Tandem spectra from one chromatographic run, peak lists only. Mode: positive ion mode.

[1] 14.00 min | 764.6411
100.076:7, 144.102:8, 236.149:24, 439.200:6, 482.379:13, 495.262:43, 496.264:21, 500.393:68,
501.395:22, 502.400:6, 551.325:26, 552.330:14, 607.385:10, 608.395:6, 663.451:53, 664.454:39,
665.458:9, 764.636:100

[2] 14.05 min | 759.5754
100.076:15, 236.150:22, 439.202:19, 440.204:10, 482.386:21, 495.269:77, 496.270:16, 500.396:61,
535.318:9, 551.330:51, 552.330:15, 607.394:17, 608.393:8, 647.451:25, 663.456:97, 664.457:57,
756.517:8, 759.574:100

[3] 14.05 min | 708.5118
144.103:14, 236.152:27, 439.205:8, 456.370:26, 457.362:7, 474.380:100, 475.380:24, 486.421:13,
487.416:8, 495.261:27, 496.262:11, 552.341:7, 607.392:8, 663.459:15, 664.468:18, 705.507:8,
705.620:10, 708.509:29

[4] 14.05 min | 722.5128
439.204:9, 495.266:19, 496.270:7, 551.332:11, 552.334:5, 663.455:29, 664.459:11, 665.456:5,
685.439:100, 686.441:28

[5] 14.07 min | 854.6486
122.094:8, 146.113:9, 182.093:7, 188.142:5, 190.156:7, 191.155:5, 192.173:8, 196.113:17,
586.490:7, 698.983:7, 742.525:14, 743.518:10, 850.637:7, 851.564:8, 851.645:7, 851.744:10,
852.675:11, 854.646:100

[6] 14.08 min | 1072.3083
149.045:20, 281.054:25, 285.010:25, 297.082:17, 299.064:28, 300.067:16, 341.018:22, 355.069:100,
356.069:40, 357.068:27, 358.064:16, 359.031:40, 371.101:44, 372.102:18, 429.093:20, 430.083:25,
445.121:39, 1072.304:34

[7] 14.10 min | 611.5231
94.063:5, 128.077:5, 177.163:5, 247.170:4, 284.271:3, 310.287:6, 328.273:3, 333.200:3,
335.223:4, 421.246:4, 563.586:4, 577.439:3, 592.560:3, 608.461:5, 609.511:7, 611.521:100

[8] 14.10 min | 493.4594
394.401:17, 395.406:8, 493.457:100

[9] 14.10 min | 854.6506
122.095:17, 123.096:11, 146.144:8, 189.139:11, 205.191:9, 215.088:8, 261.218:8, 286.205:8,
551.405:10, 581.258:12, 585.452:9, 586.438:10, 612.382:9, 742.526:31, 744.527:10, 851.555:9,
851.662:12, 854.647:100

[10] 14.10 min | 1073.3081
223.064:27, 281.049:22, 297.081:15, 299.063:34, 341.022:26, 355.070:100, 356.068:19, 357.068:31,
359.026:40, 360.026:16, 371.101:49, 372.101:20, 429.088:33, 430.092:30, 445.118:32, 446.120:16,
503.108:17, 1073.298:34

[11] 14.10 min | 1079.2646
223.060:12, 287.004:13, 301.062:12, 341.014:15, 355.077:16, 357.068:14, 358.063:16, 359.063:13,
362.035:13, 371.096:15, 372.102:12, 373.103:13, 431.081:19, 446.111:21, 449.111:13, 1076.290:14,
1077.265:94, 1079.257:100

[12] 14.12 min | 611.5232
143.082:5, 157.100:4, 251.248:6, 328.173:8, 503.299:6, 567.388:6, 608.536:4, 609.423:4,
609.495:7, 609.948:4, 611.520:100

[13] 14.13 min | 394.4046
149.027:5, 201.161:5, 377.175:8, 394.403:100

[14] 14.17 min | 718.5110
142.939:14, 178.995:11, 203.000:9, 214.997:15, 369.346:10, 458.376:8, 714.623:18, 714.998:12,
715.512:12, 715.604:12, 716.365:11, 716.620:14, 718.510:100

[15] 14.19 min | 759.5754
107.076:4, 142.942:4, 145.104:4, 181.053:6, 223.091:5, 253.068:6, 384.217:5, 405.196:4,
496.326:5, 500.392:16, 535.319:7, 536.337:4, 647.444:23, 648.442:9, 649.459:4, 673.543:5,
757.614:8, 759.574:100

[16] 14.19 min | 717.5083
139.149:7, 178.076:7, 345.383:8, 475.383:9, 531.566:7, 546.519:5, 641.557:8, 713.612:14,
714.390:5, 714.603:25, 714.899:6, 715.376:11, 715.544:10, 715.589:10, 717.506:100

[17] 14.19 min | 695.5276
181.205:9, 193.014:100, 194.017:8, 195.011:10, 195.036:8, 211.025:7, 441.257:9, 458.377:6,
495.266:9, 525.501:14, 692.385:15, 692.454:10, 692.886:9, 693.467:10, 693.490:6, 695.528:12

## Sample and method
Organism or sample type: Cyanobacteria
Acquired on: maXis
Study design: A crude extract library of field-collected marine cyanobacteria from Panama and the Red Sea, profiled by LC-MS/MS for natural product discovery. Each run is a different field collection, with no designed comparison between groups.
Preparation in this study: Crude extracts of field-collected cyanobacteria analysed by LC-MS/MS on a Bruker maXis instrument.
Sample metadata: material: field-collected marine cyanobacteria crude extract; method: maXis LC-MS/MS
Study: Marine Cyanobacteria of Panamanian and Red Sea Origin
